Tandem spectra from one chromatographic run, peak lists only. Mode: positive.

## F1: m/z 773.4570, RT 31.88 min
184.0753 100
184.9969 15
420.2533 17
638.1255 17
713.6150 14
727.6887 33
738.1156 13
755.5271 71
756.8367 28
764.2711 32

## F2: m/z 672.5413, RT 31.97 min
459.2421 4
529.3345 54
612.3616 2
654.6382 10
655.4857 100

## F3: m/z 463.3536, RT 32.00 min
305.1752 12
327.1671 18
389.3824 11
403.0320 24
404.3455 9
407.1936 15
421.7326 8
445.3129 80
446.2656 31
463.3478 100

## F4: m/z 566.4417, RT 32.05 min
369.2903 100
372.3547 6
503.5758 5
506.1235 12
507.2321 7
521.7468 7
530.3816 7
531.4525 8
548.3951 49
549.5049 36

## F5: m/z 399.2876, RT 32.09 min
199.0766 13
225.0893 2
255.1411 8
299.1119 100
313.2030 2
329.3593 2
339.2097 10
341.0539 3
381.3310 20

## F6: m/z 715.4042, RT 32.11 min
547.2158 15
603.2778 100
659.3404 37
715.4019 18

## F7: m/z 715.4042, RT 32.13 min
603.3062 10
659.3613 100
660.2300 3

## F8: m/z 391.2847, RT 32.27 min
113.0840 26
148.9311 80
166.9706 15
233.1581 3
247.1187 2
261.0057 25
279.0940 100
373.2874 3

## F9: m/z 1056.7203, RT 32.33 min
235.1035 29
291.2340 80
335.1839 47
343.2702 13
371.2091 12
387.2717 16
511.2058 13
748.8499 14
913.5931 12
1039.7292 100

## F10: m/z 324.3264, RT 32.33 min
212.1069 1
222.9763 3
223.9780 2
224.9785 1
264.0043 1
264.9862 3
265.9889 1
268.1699 1
324.3256 100

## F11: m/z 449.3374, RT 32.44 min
123.0183 12
347.1731 12
375.4465 15
385.4342 12
389.0264 39
391.1822 13
393.0563 52
405.1522 20
431.2198 100
432.3234 23

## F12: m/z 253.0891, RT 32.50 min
169.1089 7
174.9883 8
177.0476 12
193.0464 43
195.0342 50
197.1230 10
207.2182 11
210.9804 84
217.2130 13
235.1539 100

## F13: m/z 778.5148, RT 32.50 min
126.8412 7
152.0070 7
184.0727 100
185.0757 8
341.1316 7
342.1403 15
370.1734 17
476.0804 7
560.3106 23
651.2607 8

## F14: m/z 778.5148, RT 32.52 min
184.0075 35
342.2257 20
560.4141 100
588.4983 39
693.2124 23
718.3940 24
719.4963 30
720.4274 23
760.4469 22
761.5337 39

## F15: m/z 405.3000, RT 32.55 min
85.0771 13
99.0943 17
113.0593 11
127.1498 14
141.0653 38
148.9620 40
247.0750 100
261.0723 35
275.1028 31
289.0922 88

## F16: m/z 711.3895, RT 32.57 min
613.5010 19
626.0646 12
651.3903 14
652.5256 17
653.3728 100
667.3502 10
692.7805 23
693.6334 22
694.4800 9
701.9224 12

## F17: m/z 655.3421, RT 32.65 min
391.0899 12
392.1041 16
393.1543 10
447.1928 28
448.1598 77
449.1305 100
595.2758 10
599.3702 15
637.2422 10
638.0461 9

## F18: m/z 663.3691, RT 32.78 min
108.9281 4
184.0724 12
344.1140 4
442.8400 4
494.8446 4
495.2676 31
527.3021 11
551.3272 22
605.3141 100
647.3775 4

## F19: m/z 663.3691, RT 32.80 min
453.4566 6
527.2976 7
551.4494 5
565.4565 6
577.8828 5
605.4012 100
607.4224 79
627.2932 11
645.3472 18
646.3779 3

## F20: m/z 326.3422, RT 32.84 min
153.0698 1
224.9791 1
233.0358 2
251.0458 1
266.0058 2
266.9888 5
326.3416 100

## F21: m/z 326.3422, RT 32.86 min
183.0310 18
234.2279 14
239.2793 9
266.1185 53
267.1747 37
268.0440 11
284.2273 17
291.2248 20
308.2119 100
309.1711 42

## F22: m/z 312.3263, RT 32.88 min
116.1068 1
253.8901 1
312.3258 100

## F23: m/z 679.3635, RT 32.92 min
184.1412 21
543.4794 19
594.0219 15
618.7935 18
619.4565 28
621.4514 71
623.4796 18
660.7971 25
661.6223 65
662.5376 100

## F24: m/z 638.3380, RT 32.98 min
283.2638 5
337.0234 5
393.0867 9
394.0896 9
470.1189 6
525.1819 8
526.1826 32
581.2443 13
582.2449 100
621.3091 26

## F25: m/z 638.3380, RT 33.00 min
526.2554 3
553.0566 3
566.7225 3
581.2679 16
582.2895 100
593.4615 2
595.1329 2
602.1276 2
620.5349 12
621.4490 56

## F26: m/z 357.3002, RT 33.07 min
211.0321 19
227.2410 25
229.1741 21
245.1886 60
257.2057 30
269.1212 38
297.3510 40
319.0878 18
339.2232 100
340.0375 28

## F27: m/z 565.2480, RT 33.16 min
215.1000 5
241.1529 4
271.1883 10
279.0494 6
335.1373 16
377.0818 3
453.1199 7
509.2158 100

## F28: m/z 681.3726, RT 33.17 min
184.0749 5
191.1335 5
192.1513 5
262.2536 12
313.7660 5
377.0903 14
397.7693 5
621.3098 100
622.3190 11
623.3099 7

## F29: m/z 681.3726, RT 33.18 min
365.2215 5
501.4622 6
576.1015 4
596.2452 4
621.3555 100
622.5168 17
635.3696 5
651.2667 5
663.4734 37
664.4876 16

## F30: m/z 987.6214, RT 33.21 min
557.4435 5
643.3788 100
698.5497 7
739.7831 7
900.7607 5
946.4645 7
952.3849 6
969.1444 11
970.1543 12
977.8989 6

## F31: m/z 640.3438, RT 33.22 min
311.2191 4
430.1055 4
434.2634 8
550.1857 5
583.2837 13
584.4748 22
602.1834 4
622.4646 7
623.4100 100
624.1404 4

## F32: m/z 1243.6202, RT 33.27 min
510.3319 7
511.2433 7
565.4072 7
621.4581 38
622.3869 100
623.4008 33
945.4983 5
1207.6763 4
1226.9146 7
1230.3287 3

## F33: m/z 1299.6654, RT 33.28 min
734.4191 12
895.7460 6
1176.9194 38
1210.0872 29
1240.1246 100
1263.7759 30
1280.9204 14
1287.4174 37

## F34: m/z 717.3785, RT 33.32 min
184.0362 88
348.0403 12
379.7086 20
434.2676 53
533.6256 40
621.0337 100
633.3706 65
635.1989 20
661.4388 83
699.5989 48

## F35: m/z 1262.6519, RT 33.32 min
951.7133 100
952.7308 14
977.3859 3
1232.5857 23
1258.8317 14

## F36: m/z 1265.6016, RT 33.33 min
643.3820 53
644.3025 100
645.3293 57

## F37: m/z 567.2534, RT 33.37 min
243.2684 4
272.1962 6
273.2294 5
280.1349 5
335.2062 8
336.2106 8
337.2427 8
455.1943 6
510.1924 24
511.1887 100

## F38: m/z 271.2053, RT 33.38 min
83.1045 3
121.1490 5
132.1224 3
133.1129 6
159.0848 39
215.1056 77
243.2296 2
271.2071 100

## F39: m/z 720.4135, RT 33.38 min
100.1121 100
184.0729 36
621.3092 5

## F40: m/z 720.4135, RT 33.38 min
184.1041 100
515.0096 45
603.4973 28
621.3250 68
633.6235 18
660.4478 64
661.4011 24
676.2892 19
702.8009 20
711.8906 22

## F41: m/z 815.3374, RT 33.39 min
152.0219 69
312.0911 100
355.2490 48
559.5096 55
700.1860 50
733.5626 89
743.7335 18
771.1444 93
771.8114 71
798.5599 66

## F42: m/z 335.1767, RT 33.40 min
197.1173 5
213.2254 9
223.0778 31
243.1332 48
253.1373 4
271.2142 55
277.2216 14
279.0945 100
281.1393 10
305.1563 10

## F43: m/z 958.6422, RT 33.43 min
621.4599 51
648.2731 50
775.2606 30
783.0024 39
855.5514 56
879.4656 65
912.4695 37
930.4830 100
940.0583 48
955.4825 28

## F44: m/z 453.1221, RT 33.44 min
223.0043 24
241.0571 3
279.0916 7
397.0398 100
453.1156 26

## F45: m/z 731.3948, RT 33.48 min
507.3472 24
512.3454 59
513.5047 50
514.5674 85
565.3281 26
633.7983 34
650.8752 36
669.5548 92
714.0085 100
714.7151 46

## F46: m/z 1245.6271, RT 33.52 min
252.0355 8
595.9663 14
641.6096 37
931.4213 22
1115.4424 15
1139.4373 14
1186.2424 15
1201.0784 27
1223.3862 34
1227.9691 100

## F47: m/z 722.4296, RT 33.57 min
433.1667 44
438.2577 38
452.5087 45
496.4364 100
548.5204 43
554.2429 42
659.2838 81
664.2384 36
680.4746 49
704.4969 37

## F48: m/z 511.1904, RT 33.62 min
222.9991 5
224.0164 6
225.0454 3
279.0774 2
280.0850 3
281.0630 4
399.0638 4
454.1632 28
455.1311 100
511.1979 26

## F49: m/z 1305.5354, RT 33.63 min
669.1993 4
683.2303 15
684.2339 27
685.2305 100
1305.5394 3

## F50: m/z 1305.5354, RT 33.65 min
669.2312 3
683.3156 33
684.2952 48
685.2134 100
686.0645 2

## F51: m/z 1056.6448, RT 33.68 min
608.2003 16
836.7577 55
850.9160 37
995.3885 20
999.3363 100
1012.5728 17
1026.2661 14
1028.3457 47
1031.0223 66
1038.7423 15

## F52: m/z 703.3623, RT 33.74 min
372.7787 64
392.8542 57
420.3717 56
476.1949 49
574.7360 73
614.2678 43
643.2042 52
645.3315 53
684.9794 100
685.6320 75

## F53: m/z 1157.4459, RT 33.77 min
481.0783 6
683.2307 9
684.2322 18
685.2297 100
1101.3795 22

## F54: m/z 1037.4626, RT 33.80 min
643.3689 32
721.4602 30
772.0127 32
790.4694 40
853.3176 41
952.6074 53
989.3910 37
1001.8844 76
1003.1217 45
1019.5027 100

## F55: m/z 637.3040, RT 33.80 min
147.1165 3
239.0464 3
337.0232 12
393.0857 24
469.1171 7
525.1795 51
581.2421 100
637.3041 8

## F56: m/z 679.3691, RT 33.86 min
400.3412 14
574.6019 17
581.5967 16
619.5986 19
621.4332 33
622.3655 21
644.5688 35
661.4449 100
662.4058 68
663.0336 13

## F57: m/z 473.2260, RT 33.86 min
147.0206 2
165.0311 2
305.1301 6
361.0873 2
361.1081 2
361.1929 100
417.1583 14
417.2554 60
473.2214 25

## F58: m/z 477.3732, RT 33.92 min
391.7225 12
415.1247 12
419.3993 24
421.3433 21
436.4062 14
441.2983 26
458.7341 26
459.3924 100
460.2672 87
461.3456 12

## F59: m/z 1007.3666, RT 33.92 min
299.0252 2
315.0566 19
333.0671 11
463.0491 32
479.0799 100
481.0591 4
497.0909 12
895.2315 18

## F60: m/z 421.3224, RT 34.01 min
263.1407 13
276.2238 19
277.1626 21
294.1502 14
309.1243 30
325.1950 16
361.2571 27
363.3268 17
393.3689 13
403.2846 100

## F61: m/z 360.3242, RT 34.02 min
246.8636 1
263.1949 2
278.0540 2
298.0290 1
305.0480 45
314.2488 1
317.0602 1
319.3694 1
343.2032 4
360.3290 100

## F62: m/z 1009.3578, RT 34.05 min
896.2052 4
897.2515 15
951.4658 2
952.3444 14
953.3022 100
954.2914 2

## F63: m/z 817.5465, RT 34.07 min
120.9668 8
163.1116 25
184.0728 67
185.0756 6
219.1739 100
283.0165 6
559.4571 4
565.2355 5
625.9459 4
678.5033 4

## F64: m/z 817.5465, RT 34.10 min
219.1603 7
479.2427 14
576.2573 52
631.5822 16
632.3549 100
688.4678 24
719.3062 6
758.7416 14
799.2128 6
800.4364 9

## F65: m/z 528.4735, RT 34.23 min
211.2498 19
318.2806 15
329.0378 12
443.4363 22
451.4864 9
468.3069 26
470.3736 59
492.2751 17
510.4175 54
511.3631 100

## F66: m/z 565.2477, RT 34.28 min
215.1745 3
271.1817 8
279.1431 4
335.1652 14
424.4450 6
453.2197 6
509.1919 100
546.4537 4
547.3832 27
548.4001 6

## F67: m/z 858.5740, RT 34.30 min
184.0875 67
639.3695 24
673.7272 27
684.7917 20
780.6526 32
798.0717 36
799.1483 34
800.4215 20
840.8175 100
841.6675 60

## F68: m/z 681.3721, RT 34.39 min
583.5634 18
589.3025 17
596.1727 23
621.5178 28
622.6902 34
636.9656 19
653.3942 20
663.4218 100
664.5419 26
671.8141 14

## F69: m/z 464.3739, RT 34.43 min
171.1656 6
394.2006 3
405.4522 7
406.3033 8
419.3036 100
422.3353 3
423.1322 3
445.8380 6
446.4836 21
447.3248 40

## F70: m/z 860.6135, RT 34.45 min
227.0980 100
271.2623 8
441.3379 36
442.3682 20
536.6265 7
675.6200 20
773.5538 7
813.7939 7
842.6318 52
843.8047 21

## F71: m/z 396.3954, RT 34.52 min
109.0608 9
223.0419 100
241.0782 11
269.0961 10
317.0118 13
337.3727 11
339.0891 36
339.9502 12
378.3060 14
379.2646 49

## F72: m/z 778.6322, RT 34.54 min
184.0230 32
508.2335 22
619.5832 20
637.6611 68
683.3081 100
719.5981 81
735.6633 25
760.5786 78
761.4071 37
770.0361 24

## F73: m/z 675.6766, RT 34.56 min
349.7314 35
563.2990 30
589.3773 30
593.3077 32
615.4863 56
617.4681 51
619.2512 39
643.4567 30
657.5439 95
658.5227 100

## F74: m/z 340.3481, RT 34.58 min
256.2395 2
270.2094 3
284.2110 3
303.2582 4
304.2282 2
305.2808 49
322.1964 5
323.2977 100

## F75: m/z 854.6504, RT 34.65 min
636.4094 30
658.4175 25
669.6724 55
767.5923 28
769.2482 45
770.0851 25
794.3579 26
795.5303 68
836.6405 35
837.7222 100

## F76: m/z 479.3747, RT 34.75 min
419.4791 22
421.1928 16
422.4106 16
423.2891 15
435.1810 13
436.0938 17
443.2238 20
460.7669 20
461.4342 100
462.2745 66

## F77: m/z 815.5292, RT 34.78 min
184.0385 17
459.2979 13
463.3323 17
630.4977 29
717.5757 12
721.8445 12
755.3673 18
756.5408 27
797.5894 100
798.5985 16

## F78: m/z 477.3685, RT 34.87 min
235.1160 10
305.1949 10
362.9381 15
373.0762 9
373.7758 10
417.4605 16
432.6992 11
435.3038 16
459.5037 75
460.3388 100

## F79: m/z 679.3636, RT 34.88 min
183.9641 28
359.2496 21
373.2710 23
521.1865 17
618.5952 18
619.4966 18
620.5355 16
660.8071 25
661.4791 65
662.4984 100

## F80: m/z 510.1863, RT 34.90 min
104.1069 7
223.0513 11
224.0549 9
237.0789 100
238.0794 32
239.0754 70
280.1180 2
313.0942 2
348.8697 2
454.1256 3

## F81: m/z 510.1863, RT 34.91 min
237.0342 12
238.0147 5
239.0302 11
454.2145 2
460.1727 4
461.1205 100
492.3940 3

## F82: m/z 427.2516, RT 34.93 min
165.0095 5
178.9567 50
247.0360 72
261.0155 91
269.1732 25
279.0999 5
287.1706 5
329.1015 100
409.3050 9
411.3304 6

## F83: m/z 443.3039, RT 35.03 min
221.0700 2
327.0400 1
329.2351 1
383.1877 3
387.0899 1
398.8217 1
401.1240 1
425.3159 10
426.1460 3
443.3095 100

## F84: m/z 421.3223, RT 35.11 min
149.0231 77
150.0266 72
151.0279 23
155.0096 9
182.9461 6
189.8568 6
307.1790 6
308.0251 6
321.1408 10
421.3267 100

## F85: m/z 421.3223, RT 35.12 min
127.1717 47
128.1445 34
262.1177 40
275.1371 34
276.2015 72
277.1558 85
291.1903 44
295.3176 32
403.2693 100
404.2784 37

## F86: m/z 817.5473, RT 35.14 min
282.9882 11
433.2616 17
479.4372 11
505.2237 100
507.1671 16
739.7350 11
744.6112 16
757.4843 13
799.4020 61
800.6097 12

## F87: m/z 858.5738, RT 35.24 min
184.0330 100
673.5721 24
675.6234 19
771.4883 18
798.6829 19
822.7192 22
825.7527 15
832.1973 14
840.8245 48
841.4957 23

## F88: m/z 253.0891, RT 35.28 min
170.0005 6
175.1401 7
177.1985 8
193.0359 36
195.0843 19
196.0625 6
211.0640 72
211.9939 9
217.1207 10
235.1790 100

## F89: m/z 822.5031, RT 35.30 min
386.1299 29
604.3390 100
766.5326 3

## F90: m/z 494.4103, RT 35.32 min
340.3362 19
409.2308 19
419.3224 15
434.1952 11
436.3348 34
450.0902 11
451.1952 15
459.3628 11
476.2906 100
477.2929 31

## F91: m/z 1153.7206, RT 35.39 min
492.4341 37
729.9817 40
757.3868 52
805.5531 33
881.2706 43
887.6779 64
943.9563 100
1094.0261 80
1118.7435 53
1128.1892 35

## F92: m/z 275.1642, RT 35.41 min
169.1133 38
179.9162 30
187.1899 41
191.1152 24
197.1213 20
205.1619 71
215.1347 30
219.1931 26
229.0683 12
233.2484 100

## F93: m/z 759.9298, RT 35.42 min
183.9595 100
185.0691 5
281.0891 8
282.0728 5
504.0963 9
505.1868 7
522.4146 19
657.1691 5
741.7908 13
742.5741 16

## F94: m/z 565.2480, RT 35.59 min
363.2051 3
371.0793 3
453.1980 3
505.3321 2
509.2174 100
535.2590 10
546.7523 5
547.4174 13
548.3790 9

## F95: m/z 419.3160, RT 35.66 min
85.1048 8
113.0782 8
127.0580 37
141.0572 14
148.9437 9
261.0313 28
275.0541 100
289.0889 26
293.1137 13
307.0946 6

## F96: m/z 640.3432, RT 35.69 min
373.0485 25
563.3805 26
576.2722 22
583.1444 37
584.2779 61
604.0969 31
605.0917 33
621.6006 67
622.5286 100
631.3290 25

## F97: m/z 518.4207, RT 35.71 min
264.2492 30
332.1898 15
419.4067 25
457.9205 29
460.0556 28
499.8441 25
500.4555 100
501.2874 75
502.4636 19
509.6793 18

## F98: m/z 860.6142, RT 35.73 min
441.3098 43
518.5702 100
536.6636 76
675.6288 54
758.8805 33
773.6221 66
800.4971 40
842.8824 72
843.7993 31
851.7024 36

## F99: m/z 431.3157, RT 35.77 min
98.9842 100
125.1325 3
149.0232 12
208.9528 38
210.9498 19
318.9218 4
320.9183 8
413.0749 3

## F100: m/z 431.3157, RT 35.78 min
125.0645 13
141.0204 5
208.8937 10
273.1156 4
289.0526 6
307.1479 12
318.8623 50
319.9424 4
320.9027 100
413.2685 6

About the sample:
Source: Homo sapiens
Acquired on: LTQ Orbitrap Velos
Study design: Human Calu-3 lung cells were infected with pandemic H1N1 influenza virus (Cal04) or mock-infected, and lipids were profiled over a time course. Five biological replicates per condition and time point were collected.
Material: cultured lung cells, lipid extract
Strain: Calu-3
Extract: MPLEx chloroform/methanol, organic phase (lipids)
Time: 0 h
Treatment: pandemic H1N1 influenza virus (Cal04)
Method: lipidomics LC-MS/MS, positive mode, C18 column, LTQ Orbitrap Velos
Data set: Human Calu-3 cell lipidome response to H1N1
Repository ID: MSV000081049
